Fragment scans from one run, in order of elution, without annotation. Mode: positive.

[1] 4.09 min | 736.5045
736.505|100 / 551.463|12 / 413.259|9 / 184.071|6 / 676.162|5 / 719.484|3 / 59.064|3 / 551.490|3 / 186.083|2 / 719.513|2 / 185.081|2 / 719.421|2 / 718.451|2 / 313.281|2 / 676.330|1 / 329.002|1 / 675.814|1 / 595.459|1

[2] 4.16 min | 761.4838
761.484|100 / 219.174|61 / 744.461|8 / 184.073|3 / 179.105|3 / 688.395|2 / 632.332|1

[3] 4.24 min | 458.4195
458.418|100 / 88.113|77 / 398.294|27 / 441.327|20 / 423.372|20 / 398.340|14 / 416.351|10 / 391.353|8 / 441.364|5 / 346.939|5 / 397.272|5 / 423.303|5 / 439.933|4 / 417.277|4 / 324.248|3 / 123.120|3 / 398.322|2 / 59.069|2

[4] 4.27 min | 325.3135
280.161|100 / 149.022|80 / 88.113|34 / 150.024|30 / 69.072|27 / 206.091|21 / 257.236|14 / 205.082|13 / 283.156|10 / 109.103|9 / 235.246|9 / 86.099|8 / 284.282|7 / 204.945|6 / 137.130|5 / 206.082|4 / 81.074|3 / 238.148|2

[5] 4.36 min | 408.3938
149.023|100 / 391.285|66 / 167.034|15 / 279.160|10 / 408.393|5 / 261.147|4 / 113.133|4 / 71.086|3

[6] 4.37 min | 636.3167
619.296|100 / 636.323|19 / 589.286|10 / 576.333|5 / 563.225|4

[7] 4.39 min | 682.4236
665.348|100 / 531.278|17 / 133.066|16 / 411.182|16 / 641.276|15 / 119.087|14 / 237.161|12 / 622.300|10 / 531.257|9 / 531.297|9 / 404.350|9 / 441.188|6 / 88.112|6 / 641.245|6 / 397.203|6 / 279.116|6 / 235.150|5 / 545.257|5

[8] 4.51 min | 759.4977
219.174|100 / 759.487|89 / 184.073|47 / 266.981|36 / 686.394|22 / 605.551|21 / 662.116|14 / 742.464|10 / 177.130|9 / 742.517|8 / 742.434|8 / 757.271|7 / 741.557|7 / 742.488|7 / 369.192|6 / 369.287|6 / 504.114|6 / 657.139|5

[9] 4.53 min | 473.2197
417.159|100 / 473.222|52 / 361.094|11 / 147.020|10 / 305.033|4 / 165.030|3 / 229.002|3 / 413.266|3 / 147.116|3 / 210.991|3

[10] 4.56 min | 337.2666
59.063|100 / 279.087|7 / 321.318|4 / 201.046|3 / 216.941|2

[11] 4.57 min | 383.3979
383.398|100 / 301.140|71 / 338.343|10 / 81.071|3 / 365.326|3 / 247.243|2 / 321.315|2 / 300.192|2 / 109.101|2 / 309.312|2 / 338.368|2 / 97.103|2 / 107.050|2 / 147.124|2 / 173.135|2 / 366.172|1 / 157.096|1 / 346.934|1

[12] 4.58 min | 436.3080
391.285|100 / 376.286|96 / 149.023|78 / 419.163|63 / 279.157|19 / 167.033|15 / 374.273|14 / 419.315|12 / 261.153|5 / 71.088|4 / 363.101|3 / 113.134|3 / 394.296|3 / 127.147|3 / 57.073|3 / 261.141|3 / 98.975|2 / 372.260|2

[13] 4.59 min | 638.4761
621.310|100 / 509.186|25 / 565.249|22 / 453.124|7 / 335.178|6 / 301.142|4 / 279.115|4 / 223.051|4 / 271.206|3

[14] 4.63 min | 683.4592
683.462|100 / 623.314|68 / 622.315|12 / 567.251|8 / 511.193|7 / 59.062|6 / 510.187|5 / 566.252|3 / 621.307|2

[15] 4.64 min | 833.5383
833.537|100 / 417.158|55 / 592.266|12 / 648.326|6 / 704.379|5 / 770.510|4 / 219.173|3 / 486.224|2 / 163.111|2 / 816.517|2 / 498.220|1 / 798.510|1 / 335.180|1

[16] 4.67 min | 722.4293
722.427|100 / 621.309|38 / 102.128|26 / 509.184|3 / 565.246|2 / 101.108|1 / 433.156|1

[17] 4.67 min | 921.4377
643.291|100 / 921.443|73 / 301.141|18

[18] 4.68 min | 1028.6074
621.309|100 / 638.337|45 / 1028.616|25 / 565.248|8 / 509.186|4 / 391.284|2

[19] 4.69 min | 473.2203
417.158|100 / 473.221|59 / 361.097|10 / 147.020|9 / 361.193|7 / 165.031|4 / 305.033|4 / 417.255|4 / 229.005|4 / 147.118|3 / 210.991|3

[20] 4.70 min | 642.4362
625.321|100 / 569.258|12 / 512.194|10 / 625.407|9 / 513.196|9 / 642.436|8 / 624.317|6 / 505.351|4 / 568.255|3 / 385.295|3 / 511.195|3 / 457.134|2

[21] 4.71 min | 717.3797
717.375|100 / 97.077|25 / 184.071|9 / 644.308|4 / 602.514|4 / 643.294|3 / 659.242|3 / 715.143|2 / 699.532|1 / 700.504|1 / 602.550|1 / 97.101|1 / 96.050|1 / 699.479|1

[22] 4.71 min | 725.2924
643.292|100 / 725.286|65 / 684.238|13 / 624.319|9 / 623.320|5

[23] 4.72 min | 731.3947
731.393|100 / 111.091|60 / 184.073|18 / 621.303|8 / 392.292|4 / 643.276|4 / 340.306|3 / 339.310|2 / 633.518|2 / 393.292|2

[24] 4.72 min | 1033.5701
1033.571|100 / 643.289|65 / 413.264|37

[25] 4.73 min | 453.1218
453.121|100 / 223.052|21 / 397.061|20 / 241.068|3 / 205.041|3 / 159.079|3 / 279.113|2 / 175.017|2 / 147.021|2 / 297.122|2 / 239.046|1 / 165.004|1 / 267.127|1 / 321.032|1 / 143.084|1 / 141.068|1 / 109.101|1 / 187.033|1

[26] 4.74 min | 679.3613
679.361|100 / 59.064|25 / 621.309|11 / 509.185|3 / 677.196|3 / 565.244|2 / 453.124|1 / 335.175|1

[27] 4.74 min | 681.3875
621.310|100 / 565.248|50 / 509.185|38 / 335.178|16 / 453.123|14 / 279.116|10 / 271.207|9 / 622.324|7 / 223.053|6 / 619.330|3 / 215.144|3 / 397.061|3 / 622.947|2 / 241.195|2

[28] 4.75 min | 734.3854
621.309|100 / 734.387|85 / 184.073|19 / 509.185|6 / 565.246|4 / 114.092|4

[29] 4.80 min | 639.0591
622.313|100 / 566.250|30 / 621.309|27 / 510.188|24 / 509.185|23 / 565.247|14 / 453.122|8 / 454.127|8 / 335.177|8 / 336.181|7 / 279.115|6 / 223.052|6 / 271.206|5 / 272.209|4 / 280.118|4 / 224.055|2 / 215.143|2

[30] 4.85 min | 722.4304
722.428|100 / 621.310|30 / 102.129|22 / 509.184|2 / 565.249|2 / 720.127|1 / 101.108|1

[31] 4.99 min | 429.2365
429.237|100 / 383.331|12 / 59.064|2 / 411.354|2 / 366.965|1 / 268.257|1 / 131.087|1 / 88.111|1 / 295.188|1

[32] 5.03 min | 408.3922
149.023|100 / 391.285|55 / 408.396|20 / 167.033|14 / 279.158|8 / 261.147|3 / 71.088|3 / 57.074|3 / 391.370|2 / 113.134|2

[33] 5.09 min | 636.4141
619.298|100 / 563.235|19 / 636.412|17 / 507.164|6 / 507.179|6 / 88.115|5 / 184.071|5 / 281.100|4 / 580.278|4 / 257.184|3 / 341.100|3 / 619.497|2 / 618.476|2 / 524.217|2 / 225.028|2

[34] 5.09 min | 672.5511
672.556|100 / 655.452|51 / 521.373|27 / 520.369|18 / 432.310|12 / 502.369|11 / 387.305|10 / 119.087|8 / 571.337|7 / 385.287|7 / 503.359|7 / 120.093|6 / 394.299|4 / 386.310|4 / 655.509|4 / 654.470|4 / 302.150|3 / 335.246|3

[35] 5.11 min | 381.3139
381.310|100 / 245.225|77 / 102.128|26 / 103.131|13 / 133.100|11 / 363.320|5 / 173.096|4 / 103.087|3 / 205.091|2 / 109.096|2 / 197.126|2 / 149.024|2

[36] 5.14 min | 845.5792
845.572|100 / 455.312|11 / 413.264|11 / 660.601|6 / 748.575|2 / 184.073|2 / 659.591|1 / 842.983|1 / 632.355|1 / 219.172|1 / 814.326|1 / 765.552|1 / 785.460|1

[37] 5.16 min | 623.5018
623.500|100 / 606.324|23 / 606.419|8 / 494.188|4 / 606.446|2 / 437.125|2 / 567.256|2 / 279.109|2 / 621.505|2 / 493.185|2 / 511.177|2 / 454.126|2 / 225.064|1 / 281.130|1 / 550.259|1 / 455.132|1 / 438.127|1 / 280.120|1

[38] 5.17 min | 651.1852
651.182|100 / 581.099|73 / 581.124|26 / 261.114|8 / 606.335|8 / 251.052|6 / 328.981|6 / 363.179|5 / 479.094|3 / 417.087|3 / 307.114|3 / 606.307|2 / 363.163|2 / 164.950|2 / 591.344|2

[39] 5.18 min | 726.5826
708.573|100 / 262.256|43 / 546.525|39 / 597.472|39 / 184.071|33 / 336.148|19 / 644.318|15 / 335.116|15 / 709.464|15 / 388.270|14 / 585.517|12 / 564.560|12 / 709.515|11 / 685.229|11 / 528.512|11 / 339.279|10 / 476.347|9 / 708.535|8

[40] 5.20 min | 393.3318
149.023|100 / 393.330|95 / 150.027|91 / 151.028|59 / 167.034|14 / 281.164|14 / 168.036|13 / 169.041|10 / 280.158|6 / 71.088|5 / 263.152|4 / 113.132|4 / 114.135|3 / 72.091|3 / 57.073|3 / 262.152|3 / 280.174|2 / 122.031|2

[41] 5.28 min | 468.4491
468.454|100 / 59.063|37 / 451.468|18 / 283.168|17 / 433.392|12 / 433.402|9 / 451.417|9 / 380.384|8 / 283.186|6 / 451.382|5 / 451.450|5 / 450.432|5 / 89.060|3 / 88.117|3 / 177.111|3 / 451.352|2 / 221.142|2 / 433.424|2

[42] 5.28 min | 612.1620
612.169|100 / 355.068|89 / 281.052|83 / 297.082|57 / 223.062|19 / 595.152|16 / 595.126|13 / 299.062|11 / 207.029|11 / 371.095|9 / 373.080|8 / 299.051|5 / 266.992|4 / 427.400|3 / 608.475|3 / 184.074|2 / 608.452|2 / 595.106|2

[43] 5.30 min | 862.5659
862.567|100 / 602.521|12 / 677.589|8 / 677.540|5 / 689.647|3 / 59.062|3 / 630.441|3 / 804.549|3 / 601.516|3 / 803.540|3 / 804.516|2 / 775.509|2 / 845.512|2 / 585.517|2 / 698.529|2 / 826.430|2 / 184.073|2 / 472.385|2

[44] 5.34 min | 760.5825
760.580|100 / 575.502|75 / 184.072|15 / 702.557|4

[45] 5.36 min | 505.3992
505.403|100 / 59.063|21 / 392.294|4 / 57.078|1 / 123.038|1 / 149.018|1

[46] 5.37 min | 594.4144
443.312|100 / 577.396|42 / 177.093|41 / 309.242|36 / 427.315|33 / 577.374|32 / 119.084|30 / 249.218|25 / 397.314|23 / 576.448|20 / 184.072|20 / 379.288|16 / 291.227|16 / 441.312|13 / 383.292|12 / 425.391|10 / 476.228|9 / 577.497|8

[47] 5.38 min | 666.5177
621.345|100 / 608.464|75 / 666.515|15 / 184.071|4 / 590.452|4 / 649.338|4

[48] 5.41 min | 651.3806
651.380|100 / 595.318|33 / 539.257|12 / 159.081|12 / 253.121|8 / 215.142|5 / 231.077|5 / 309.203|4 / 175.012|3 / 251.105|3 / 271.207|2 / 309.186|2 / 287.132|2 / 261.108|2 / 521.434|1 / 121.101|1 / 131.055|1 / 184.065|1

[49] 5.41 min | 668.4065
651.378|100 / 595.316|30 / 668.406|29 / 623.349|14 / 539.255|11 / 610.471|9 / 159.080|6 / 253.121|5 / 215.143|5 / 231.078|3 / 175.012|3 / 609.470|2 / 163.114|2 / 483.198|2 / 309.174|2 / 271.206|2 / 287.145|2

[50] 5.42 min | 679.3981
184.073|100 / 185.076|19 / 59.063|10 / 621.346|9 / 677.342|3 / 677.227|2

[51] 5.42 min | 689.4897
689.497|100 / 621.355|34 / 184.074|16 / 631.456|15 / 672.536|15 / 394.285|8 / 572.377|6 / 392.287|5 / 672.525|4 / 591.487|4 / 280.163|4 / 678.495|3 / 611.310|3 / 574.494|3 / 572.397|3 / 587.176|2 / 59.063|2 / 149.020|1

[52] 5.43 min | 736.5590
678.502|100 / 184.072|15 / 595.473|10 / 719.534|3

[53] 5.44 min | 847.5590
847.561|100 / 770.511|16 / 662.608|8 / 552.354|6 / 830.546|6 / 830.512|6 / 662.633|5 / 774.467|5 / 606.272|4 / 789.610|4 / 219.174|4 / 630.306|4 / 787.491|3 / 723.515|3 / 686.384|3 / 219.182|3 / 574.255|3 / 575.513|2

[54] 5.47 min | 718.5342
718.544|100 / 603.534|27 / 282.278|11 / 308.294|10 / 184.073|7 / 577.521|5 / 701.520|4 / 339.298|3 / 390.274|3 / 311.258|3 / 280.259|2 / 575.489|2 / 660.467|2 / 659.403|1 / 655.531|1 / 329.264|1 / 493.491|1 / 413.259|1

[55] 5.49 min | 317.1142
317.113|100 / 256.967|16 / 98.978|4 / 299.201|4 / 237.185|4 / 102.092|3 / 282.246|2 / 258.250|2

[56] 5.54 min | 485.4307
485.433|100 / 59.063|21 / 468.440|2 / 467.463|1

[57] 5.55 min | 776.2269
776.238|100 / 371.098|23 / 355.073|19 / 281.053|14 / 741.191|12 / 445.119|11 / 429.090|11 / 503.098|10 / 184.071|7 / 267.003|7 / 341.014|6 / 519.146|5 / 593.455|5 / 590.554|4 / 223.063|3 / 297.073|3 / 601.514|3 / 741.218|3

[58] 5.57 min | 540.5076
59.063|100 / 523.403|98 / 523.454|93 / 327.204|41 / 463.425|29 / 540.511|20 / 491.440|10 / 88.110|8

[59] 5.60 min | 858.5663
673.510|100 / 184.072|28 / 800.534|27 / 776.504|26 / 651.531|23 / 74.099|21 / 219.175|16 / 673.593|16 / 207.994|14 / 573.316|13 / 604.308|9 / 561.469|9 / 798.464|8 / 208.007|7 / 564.526|7 / 800.512|5 / 59.061|5 / 75.099|5

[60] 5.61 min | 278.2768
149.022|100 / 158.012|14 / 205.082|12 / 98.976|9 / 236.172|6 / 261.138|4 / 121.026|3

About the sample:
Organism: Mus musculus
Strain: C57BL/6
Material: sciatic nerve
Time: 24 weeks of age
Treatment: high-fat diet plus streptozotocin, diet reversed to control
Study: Metabolomics Workbench ST000676 - GNPS - Effect of high fat diet and streptozotocin treatment on neuropathy
Accession: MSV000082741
